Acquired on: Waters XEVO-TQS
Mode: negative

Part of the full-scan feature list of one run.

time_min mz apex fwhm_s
5.84 306.012 2.2e6 37
5.89 299.098 2.4e6 58
5.93 61.963 4.9e6 37
5.93 297.242 2.3e6 58
5.97 283.990 2.2e6 103
6.02 174.773 2.8e6 113
6.02 127.909 2.2e6 21
6.06 292.761 3.4e6 34
6.06 255.758 2.5e6 76
6.11 450.686 2.4e6 79
6.11 95.256 2.3e6 16
6.19 292.633 3.7e6 24
6.19 305.756 2.8e6 79
6.19 223.685 2.6e6 55
6.19 127.717 2.6e6 16
6.19 175.285 2.2e6 18
6.24 294.873 3.9e6 40
6.24 294.809 3.9e6 69
6.24 294.489 3.6e6 47
6.24 296.474 2.9e6 113
6.32 223.813 2.7e6 45
6.32 298.522 2.4e6 34
6.46 283.926 2.2e6 92
6.50 305.564 2.2e6 47
6.54 477.827 2.7e6 45
6.59 451.006 2.2e6 40
6.63 256.334 2.3e6 26
6.68 306.012 2.9e6 32
6.68 256.398 2.2e6 42
6.72 174.837 2.7e6 26
6.72 314.654 2.3e6 24
6.76 256.078 2.3e6 76
6.81 301.787 2.6e6 24
6.81 325.985 2.5e6 13
6.81 312.606 2.4e6 53
6.85 325.601 2.5e6 32
6.85 301.403 2.2e6 82
6.94 174.965 3.1e6 37
6.94 284.310 2.8e6 34
6.94 174.901 2.3e6 55
6.98 284.118 2.5e6 58
7.03 311.518 2.4e6 18
7.16 172.980 2.5e6 45
7.20 207.360 2.8e6 40
7.25 173.108 2.5e6 32
7.29 312.670 2.9e6 24
7.34 214.210 3.1e6 24
7.38 61.643 4.5e6 92
7.42 292.312 2.3e6 42
7.42 314.526 2.3e6 90
7.51 305.948 2.5e6 42
7.60 294.809 3.7e6 16
7.60 293.017 3.0e6 37
7.64 164.850 3.8e6 34
7.73 165.170 3.6e6 11
7.73 165.298 3.1e6 24
7.77 97.113 3.1e7 11
7.77 96.921 2.9e7 8
7.77 96.793 2.9e7 8
7.77 96.857 2.8e7 8
7.77 96.729 2.4e7 8
7.77 96.665 2.4e7 8
7.77 97.177 2.4e7 8
7.77 96.601 2.1e7 8
7.77 96.537 1.6e7 8
7.77 96.473 1.6e7 8
7.77 194.748 5.1e6 26
7.77 194.876 3.9e6 21
7.77 312.798 3.8e6 8
7.77 210.881 3.3e6 18
7.77 196.796 2.6e6 24
7.77 253.197 2.5e6 18
7.77 295.129 2.4e6 26
7.77 297.306 2.3e6 11
7.77 312.542 2.3e6 58
7.77 210.689 2.3e6 34
7.82 174.901 1.8e7 13
7.82 175.157 1.4e7 16
7.82 174.965 1.4e7 8
7.82 175.093 1.4e7 13
7.82 174.837 1.2e7 13
7.82 194.812 5.4e6 13
7.82 253.005 5.0e6 13
7.82 194.940 4.9e6 24
7.82 195.068 4.9e6 18
7.82 194.684 4.8e6 16
7.82 195.004 4.7e6 18
7.82 194.619 4.1e6 18
7.82 195.132 4.1e6 21
7.82 194.491 3.6e6 13
7.82 195.196 2.5e6 29
7.82 194.427 2.3e6 24
7.86 339.365 3.2e6 37
7.86 135.015 2.3e6 26
7.99 165.234 2.8e6 18
7.99 312.286 2.6e6 34
7.99 195.260 2.5e6 26
8.08 208.128 2.4e6 47
8.13 305.884 2.5e6 29
8.21 338.597 3.0e6 34
